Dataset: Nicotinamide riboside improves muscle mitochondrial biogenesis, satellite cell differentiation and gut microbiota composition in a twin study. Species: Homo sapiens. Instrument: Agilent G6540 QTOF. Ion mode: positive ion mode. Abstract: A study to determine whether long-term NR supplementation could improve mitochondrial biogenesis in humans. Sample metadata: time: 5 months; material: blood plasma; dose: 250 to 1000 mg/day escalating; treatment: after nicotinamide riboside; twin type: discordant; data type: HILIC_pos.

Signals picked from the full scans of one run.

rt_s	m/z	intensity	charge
326	334.303	5.4e2	-
326	155.117	4.2e2	-
327	662.497	6.4e2	-
327	781.634	5.2e2	-
327	131.164	5.0e2	-
327	273.256	4.1e2	-
328	136.061	6.8e2	-
328	576.318	5.2e2	-
328	322.286	5.1e2	-
328	644.496	4.7e2	-
328	197.129	4.4e2	-
328	344.225	4.3e2	-
328	195.186	4.1e2	-
328	628.501	3.9e2	-
328	300.292	5.2e2	-
328	537.247	4.0e2	-
329	109.076	7.2e2	-
329	174.125	6.1e2	-
329	212.173	5.4e2	-
329	139.050	4.8e2	-
329	141.102	4.4e2	-
329	396.354	4.4e2	-
329	151.036	4.2e2	-
329	351.332	3.8e2	-
329	557.442	3.8e2	-
329	114.055	5.3e2	-
329	135.045	4.7e2	-
329	198.158	4.0e2	-
329	609.339	3.8e2	-
330	210.162	5.3e2	-
330	89.059	3.6e2	-
331	266.223	5.8e2	-
331	80.947	5.1e2	-
331	89.071	4.4e2	-
331	284.331	4.2e2	-
331	517.394	3.7e2	-
332	532.295	6.9e2	-
332	488.268	6.3e2	-
332	74.096	6.2e2	-
332	453.400	6.1e2	-
332	220.934	4.6e2	-
332	239.151	7.8e2	-
332	90.976	4.1e2	-
333	336.314	5.5e2	-
333	135.044	5.5e2	-
333	153.102	5.3e2	-
333	127.086	5.1e2	-
333	242.222	4.7e2	-
333	174.123	4.6e2	-
333	469.388	4.2e2	-
333	755.615	3.4e2	-
334	133.064	4.5e2	-
334	234.148	3.3e2	-
334	702.535	4.5e2	-
334	281.195	3.9e2	-
334	282.279	3.9e2	-
335	615.485	4.2e2	-
335	164.127	3.6e2	-
335	120.066	3.5e2	-
335	152.946	5.4e2	-
335	59.061	3.5e2	-
335	354.340	3.4e2	-
336	256.175	7.1e2	-
336	105.074	5.7e2	-
336	402.359	4.8e2	-
336	261.960	3.8e2	-
336	140.080	3.8e2	-
337	781.633	6.2e2	-
337	377.326	6.1e2	-
337	310.223	3.4e2	-
337	150.112	7.5e2	-
337	474.254	6.8e2	-
337	128.082	4.9e2	-
337	152.074	4.4e2	-
337	238.144	4.2e2	-
337	234.221	3.8e2	-
338	198.158	7.2e2	-
338	142.096	5.5e2	-
338	113.069	4.3e2	-
338	326.251	4.3e2	-
338	344.226	4.0e2	-
338	282.905	3.9e2	-
338	236.128	3.8e2	-
339	183.114	3.8e2	-
339	406.330	7.3e2	-
339	288.923	6.1e2	-
339	559.517	4.8e2	-
339	131.080	4.3e2	-
339	528.435	4.2e2	-
339	215.128	4.0e2	-
339	601.475	3.8e2	-
339	319.283	3.6e2	-
340	250.178	6.2e2	-
340	360.324	6.1e2	-
340	220.934	5.8e2	-
340	685.436	5.3e2	-
340	116.070	3.9e2	-
340	750.560	5.0e2	-
340	450.317	3.3e2	-
341	212.142	6.9e2	-
